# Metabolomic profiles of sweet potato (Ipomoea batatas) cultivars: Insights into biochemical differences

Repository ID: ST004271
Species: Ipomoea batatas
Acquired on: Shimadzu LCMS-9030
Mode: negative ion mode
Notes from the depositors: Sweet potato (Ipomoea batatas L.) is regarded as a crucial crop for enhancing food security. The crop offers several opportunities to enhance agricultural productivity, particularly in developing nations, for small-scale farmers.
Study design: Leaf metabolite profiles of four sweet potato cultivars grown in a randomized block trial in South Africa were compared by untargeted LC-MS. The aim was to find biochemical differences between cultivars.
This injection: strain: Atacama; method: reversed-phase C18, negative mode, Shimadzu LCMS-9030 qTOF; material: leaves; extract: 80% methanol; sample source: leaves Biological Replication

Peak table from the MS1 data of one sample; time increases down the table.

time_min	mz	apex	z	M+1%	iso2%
0.54	668.8440	1.2e3	1	66	-
0.54	397.9047	1.0e3	-	-	-
0.54	506.8787	9.9e2	-	-	-
0.54	641.8494	9.8e2	-	-	-
0.54	446.9036	9.8e2	-	-	-
0.54	340.9465	3.2e3	1	34	44
0.54	278.9158	2.8e3	1	32	-
0.54	478.8544	2.2e3	-	-	-
0.54	476.8578	2.0e3	-	-	-
0.54	622.8504	1.8e3	1	56	-
0.54	408.9341	1.8e3	-	-	-
0.54	544.8448	1.7e3	-	-	-
0.54	638.8241	1.6e3	-	-	-
0.54	392.8958	1.4e3	-	-	-
0.54	528.8672	1.3e3	-	-	-
0.54	460.8829	1.2e3	-	-	-
0.54	612.8308	1.2e3	-	-	-
0.54	639.8255	1.1e3	-	-	-
0.54	210.9407	1.0e3	-	-	-
0.55	508.8704	3.0e3	1	33	63
0.55	356.9209	3.0e3	1	36	37
0.55	592.8330	2.6e3	1	40	-
0.55	362.8779	2.2e3	-	-	-
0.55	430.8650	2.2e3	-	-	-
0.55	560.8190	2.1e3	1	42	85
0.55	130.9833	1.6e3	-	-	-
0.55	706.8123	1.6e3	-	-	-
0.55	676.7956	1.5e3	-	-	-
0.55	628.8062	1.5e3	1	56	92
0.55	303.9119	1.4e3	-	-	-
0.55	646.7794	1.4e3	-	-	-
0.55	492.8958	1.4e3	-	-	-
0.55	712.7706	1.3e3	-	-	-
0.55	444.8790	1.1e3	-	-	-
0.55	744.7856	1.0e3	-	-	-
0.55	382.1357	3.1e3	1	19	-
0.55	524.8439	2.4e3	-	-	-
0.55	446.8391	2.3e3	-	-	-
0.55	294.9534	1.6e3	-	-	-
0.55	576.8574	1.6e3	-	-	-
